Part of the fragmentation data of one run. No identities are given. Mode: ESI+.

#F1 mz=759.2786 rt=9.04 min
759.287/1.00
475.172/0.47
297.126/0.40
299.137/0.25
346.008/0.19
414.058/0.16
298.122/0.15
367.980/0.14
476.172/0.12
565.096/0.12
583.234/0.10
326.138/0.10
404.994/0.09
747.702/0.09
741.291/0.09
280.117/0.09
341.137/0.09
535.663/0.09
601.890/0.09
301.119/0.09
725.109/0.09
285.117/0.08
295.093/0.08
481.194/0.08
293.091/0.08
511.125/0.08
540.226/0.08
604.228/0.08

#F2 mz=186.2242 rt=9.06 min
130.158/1.00
186.224/0.23
128.139/0.16
113.959/0.09
125.055/0.08

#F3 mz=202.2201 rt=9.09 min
142.156/1.00
100.108/0.63
125.055/0.11
146.720/0.07
101.392/0.04
101.162/0.03
100.500/0.03

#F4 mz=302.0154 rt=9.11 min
284.296/1.00
282.268/0.28
285.302/0.21
131.131/0.14
144.973/0.12
95.081/0.11
285.126/0.09
255.112/0.08
266.271/0.07
283.292/0.07
295.994/0.07
283.129/0.06
219.279/0.05
108.017/0.04
264.172/0.04
289.345/0.03

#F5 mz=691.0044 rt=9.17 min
345.994/1.00
647.018/0.85
465.285/0.33
648.013/0.32
603.037/0.32
660.989/0.30
384.210/0.25
648.249/0.24
647.245/0.24
368.058/0.22
535.936/0.21
335.018/0.19
481.306/0.19
95.056/0.19
482.330/0.19
304.100/0.18
111.095/0.17
601.014/0.17
534.150/0.17
604.993/0.17
646.143/0.17
459.144/0.17
159.110/0.16
271.098/0.16
345.149/0.16
460.261/0.16
493.900/0.16
496.464/0.16

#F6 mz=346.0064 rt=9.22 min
112.097/1.00
302.018/0.91
111.090/0.24
258.033/0.20
303.021/0.19
95.054/0.15
346.002/0.10
97.069/0.08
113.115/0.06
98.071/0.05
136.061/0.05
125.953/0.04
116.957/0.04
158.021/0.04
96.960/0.04
101.959/0.04
145.994/0.04
143.974/0.04
147.996/0.04
97.961/0.04
113.965/0.03
257.040/0.03
109.100/0.03
133.989/0.03
146.982/0.03
307.213/0.03
164.906/0.03
304.007/0.03

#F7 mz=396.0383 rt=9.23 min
379.313/1.00
344.023/0.19
378.426/0.18
302.016/0.17
115.067/0.17
285.003/0.15
339.259/0.14
153.065/0.14
300.016/0.14
237.240/0.13
119.013/0.11
261.014/0.11
299.119/0.11
273.119/0.11
394.164/0.11
283.191/0.10
320.984/0.10
345.159/0.09
380.317/0.09
340.271/0.09
345.988/0.09
335.235/0.08
379.844/0.08
273.228/0.07
337.148/0.07
309.006/0.06
268.983/0.05
291.200/0.05

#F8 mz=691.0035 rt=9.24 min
346.019/1.00
647.025/0.96
463.278/0.79
465.312/0.75
302.016/0.57
603.020/0.42
347.029/0.41
270.156/0.37
339.269/0.34
402.042/0.34
345.012/0.33
645.059/0.33
286.089/0.32
324.004/0.32
501.144/0.32
615.538/0.32
316.997/0.31
689.020/0.31
499.241/0.30
649.024/0.30
328.240/0.30
141.108/0.29
594.035/0.28
348.973/0.28
479.296/0.28
285.074/0.26
385.318/0.26
413.039/0.26

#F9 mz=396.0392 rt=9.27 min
379.326/1.00
339.252/0.28
302.034/0.26
106.066/0.24
291.186/0.23
283.181/0.22
380.053/0.21
116.992/0.20
300.010/0.19
394.297/0.18
292.188/0.18
267.140/0.17
380.298/0.17
375.012/0.16
285.162/0.15
346.012/0.14
300.122/0.13
284.152/0.13
378.950/0.11
107.075/0.09
298.886/0.08
345.697/0.08
341.241/0.07
351.939/0.07
393.133/0.07
393.228/0.06
303.024/0.04

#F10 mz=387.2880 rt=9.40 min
387.285/1.00
301.999/0.53
323.997/0.49
271.196/0.30
109.061/0.28
325.992/0.20
367.981/0.20
346.006/0.19
351.220/0.19
121.064/0.19
269.054/0.19
99.088/0.18
142.154/0.18
341.976/0.18
354.255/0.18
370.176/0.18
341.132/0.17
324.993/0.17
264.982/0.16
112.062/0.15
98.057/0.14
110.061/0.14
101.072/0.14
147.055/0.14
360.088/0.13
307.341/0.12
281.019/0.11
303.070/0.11

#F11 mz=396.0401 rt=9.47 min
379.308/1.00
301.111/0.20
368.043/0.19
91.058/0.18
153.047/0.17
380.285/0.15
107.081/0.15
288.187/0.14
379.059/0.14
362.133/0.13
112.109/0.13
149.068/0.13
283.215/0.13
109.111/0.11
335.201/0.10
381.061/0.10
102.052/0.10
353.206/0.09
317.257/0.08
347.017/0.08
300.019/0.08
394.327/0.08
184.066/0.07
323.320/0.07
287.292/0.05
303.763/0.03
269.763/0.03

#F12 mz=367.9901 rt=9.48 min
264.985/1.00
323.998/0.85
265.991/0.26
280.014/0.20
366.288/0.17
299.120/0.16
106.055/0.14
278.126/0.14
317.110/0.13
345.169/0.13
326.001/0.13
333.131/0.13
112.933/0.12
323.005/0.12
333.348/0.11
100.999/0.09
310.071/0.09
310.174/0.09
287.829/0.08
319.115/0.08
349.122/0.08
322.834/0.07
326.352/0.07
131.077/0.06
264.864/0.06
283.006/0.06
328.843/0.06
351.232/0.05

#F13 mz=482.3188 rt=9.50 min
482.323/1.00
464.311/0.29
429.289/0.24
367.985/0.21
323.993/0.21
184.081/0.18
446.884/0.14
384.985/0.13
309.194/0.11
133.079/0.10
327.227/0.10
124.998/0.10
465.310/0.10
293.944/0.10
104.098/0.09
297.960/0.09
463.349/0.09
95.080/0.09
295.226/0.08
354.937/0.08
402.942/0.08
287.150/0.08
360.139/0.08
431.989/0.08
447.317/0.08
120.088/0.08
339.277/0.08
448.292/0.08

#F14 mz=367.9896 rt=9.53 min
323.998/1.00
264.990/0.71
280.011/0.53
281.999/0.49
251.973/0.20
306.017/0.17
351.131/0.16
322.999/0.16
320.254/0.14
325.010/0.14
262.984/0.14
271.141/0.12
321.998/0.11
290.013/0.10
280.984/0.09
321.030/0.09
319.086/0.09
147.114/0.08
349.805/0.08
333.269/0.07
325.742/0.05
352.106/0.05
279.738/0.05
365.851/0.05
324.184/0.04
324.291/0.04
353.292/0.04
266.040/0.04

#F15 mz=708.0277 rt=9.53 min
647.021/1.00
691.008/0.72
648.034/0.34
603.034/0.30
692.003/0.27
645.021/0.22
346.006/0.17
303.019/0.14
302.015/0.14
692.991/0.12
113.102/0.10
669.008/0.10
689.001/0.09
649.025/0.09
110.057/0.09
114.047/0.08
381.988/0.08
231.026/0.08
325.974/0.07
142.045/0.07
692.260/0.07
156.980/0.06
95.082/0.06
396.028/0.06
533.040/0.06
473.116/0.06
586.022/0.06
637.597/0.06

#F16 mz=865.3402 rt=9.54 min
521.327/1.00
520.342/0.51
315.070/0.23
364.991/0.17
431.319/0.15
522.350/0.15
184.079/0.14
583.337/0.13
834.277/0.13
556.084/0.12
542.324/0.11
396.052/0.11
555.062/0.11
490.438/0.10
521.693/0.10
502.308/0.10
529.081/0.10
312.982/0.10
522.144/0.10
582.014/0.10
635.164/0.10
711.952/0.10
760.301/0.10
263.098/0.09
444.474/0.09
529.975/0.09
758.806/0.09
105.104/0.08

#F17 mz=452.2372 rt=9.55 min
313.272/1.00
452.239/0.54
104.107/0.45
414.286/0.16
358.059/0.12
314.279/0.10
324.035/0.09
415.297/0.09
277.913/0.09
397.283/0.09
450.355/0.09
313.134/0.08
375.145/0.08
387.262/0.08
394.270/0.08
395.211/0.08
131.092/0.08
391.314/0.08
398.354/0.08
416.331/0.08
273.186/0.08
317.208/0.08
436.288/0.08
445.125/0.08
434.227/0.07
339.259/0.07
368.164/0.07
126.005/0.07

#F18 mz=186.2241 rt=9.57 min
130.157/1.00
131.165/0.36
96.075/0.06
129.123/0.05
129.073/0.03

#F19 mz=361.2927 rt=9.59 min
302.017/1.00
346.010/0.76
112.100/0.16
258.035/0.13
98.082/0.10
327.261/0.09
300.028/0.08
99.083/0.05
344.009/0.05
303.024/0.04
145.008/0.04
143.044/0.04
97.075/0.03
301.089/0.03
111.085/0.03
113.103/0.03
342.026/0.03
103.046/0.03
117.957/0.03
130.957/0.03
324.216/0.03
105.035/0.03
341.830/0.03
107.944/0.03
243.032/0.02
114.972/0.02
247.072/0.02
115.976/0.02

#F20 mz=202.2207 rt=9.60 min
100.108/1.00
142.159/0.72
101.110/0.14
102.088/0.09
110.081/0.09

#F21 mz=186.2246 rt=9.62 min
130.157/1.00
129.148/0.11
128.136/0.09

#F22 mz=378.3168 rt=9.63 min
145.130/1.00
346.044/0.87
158.988/0.71
291.203/0.67
258.012/0.65
302.054/0.65
302.115/0.63
361.305/0.62
314.117/0.58
287.197/0.56
209.773/0.55
303.022/0.55
298.333/0.52
162.057/0.50
313.162/0.48
109.097/0.47
300.303/0.47
289.236/0.43
332.123/0.41
346.999/0.41
256.037/0.38
315.232/0.38
335.260/0.38
325.004/0.36
323.221/0.35
342.126/0.35
121.046/0.34
357.931/0.34

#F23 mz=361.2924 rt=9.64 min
302.017/1.00
346.008/0.62
258.030/0.24
112.096/0.23
300.022/0.09
327.277/0.09
97.069/0.08
111.098/0.08
303.014/0.07
129.089/0.04
130.965/0.04
328.254/0.04
151.991/0.03
100.948/0.03
99.958/0.03
309.224/0.03
101.963/0.03
113.101/0.03
341.140/0.03
256.100/0.03
288.293/0.03
302.220/0.03
347.014/0.03
117.955/0.03
319.949/0.03
341.031/0.03
99.083/0.02
323.224/0.02

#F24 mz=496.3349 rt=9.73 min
496.332/1.00
124.996/0.81
98.982/0.32
478.323/0.25
184.070/0.20
104.102/0.18
112.098/0.08
313.273/0.08
323.988/0.08
479.326/0.07
494.562/0.07
494.294/0.06
306.132/0.05
414.937/0.05
351.296/0.05
185.073/0.05
480.351/0.05
344.172/0.05
412.955/0.04
116.982/0.04
399.326/0.04
334.048/0.04
346.013/0.04
357.134/0.04
107.082/0.04
293.143/0.04
314.290/0.04
350.855/0.04

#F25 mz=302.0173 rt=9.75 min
286.045/1.00
95.086/0.98
105.068/0.95
112.072/0.95
255.085/0.95
300.251/0.84

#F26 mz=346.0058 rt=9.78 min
302.018/1.00
112.103/0.43
111.093/0.22
97.071/0.20
258.030/0.18
303.022/0.15
113.107/0.10
145.988/0.10
99.086/0.09
113.954/0.09
300.018/0.05
134.005/0.05
198.034/0.05
130.960/0.05
98.072/0.04
125.984/0.04
284.013/0.04
187.996/0.04
261.107/0.04
99.983/0.04
109.959/0.04
117.974/0.04
119.973/0.04
128.997/0.04
260.009/0.04
154.018/0.04
176.023/0.04
259.040/0.04

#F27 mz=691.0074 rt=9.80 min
346.000/1.00
112.096/0.20
302.016/0.18
647.002/0.16
402.324/0.14
325.995/0.14
603.033/0.14
347.003/0.13
542.175/0.12
691.002/0.11
305.043/0.11
367.988/0.11
533.238/0.11
559.362/0.11
395.193/0.11
327.884/0.10
454.267/0.10
615.252/0.10
116.979/0.10
465.324/0.10
660.628/0.10
413.149/0.09
482.350/0.09
645.048/0.09
647.146/0.09
419.370/0.09
537.297/0.09
292.200/0.09

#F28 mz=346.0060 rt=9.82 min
302.016/1.00
112.101/0.67
97.073/0.33
258.033/0.26
303.026/0.15
116.986/0.14
99.082/0.10
111.099/0.10
98.070/0.09
110.968/0.08
344.247/0.07
297.112/0.07
302.138/0.07
115.972/0.06
255.122/0.06
159.078/0.05
107.967/0.05
267.100/0.05
136.953/0.05
156.075/0.05
145.970/0.05
125.086/0.04
267.164/0.04
114.960/0.04
126.996/0.04
264.081/0.04
158.015/0.04
218.044/0.04

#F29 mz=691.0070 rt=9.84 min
346.004/1.00
302.010/0.54
647.028/0.53
344.006/0.45
389.960/0.45
648.038/0.44
603.045/0.27
451.079/0.25
147.128/0.23
445.425/0.23
573.017/0.22
337.145/0.21
518.302/0.21
577.489/0.20
301.153/0.19
383.336/0.19
414.941/0.18
336.082/0.18
602.869/0.18
583.248/0.17
444.129/0.16
482.279/0.16
492.206/0.16
497.882/0.16
430.446/0.16
438.194/0.16
627.990/0.16
284.054/0.16

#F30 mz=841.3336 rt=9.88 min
496.338/1.00
497.343/0.69
104.103/0.36
478.340/0.23
498.344/0.18
824.325/0.13
479.345/0.11
480.329/0.07
105.098/0.06
496.509/0.04
579.771/0.04
294.941/0.04
314.271/0.04
125.002/0.04
184.079/0.04
340.306/0.04
500.223/0.03
346.018/0.03
763.083/0.03
489.986/0.03
729.949/0.03
520.312/0.03
534.333/0.03
420.248/0.03
495.177/0.03
416.243/0.03
501.595/0.03
581.229/0.03

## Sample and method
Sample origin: Homo sapiens
Acquired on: micrOTOF-Q II
Study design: Metabolomics and lipidomics of cells infected with SARS-CoV-2 to find biomarkers of the inflammatory condition.
Run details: method: HPLC-MS, micrOTOF-Q II
Dataset: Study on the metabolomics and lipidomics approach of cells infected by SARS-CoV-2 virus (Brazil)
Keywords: mass spectrometry, metabolomics, lipidomics, SARS-CoV-2
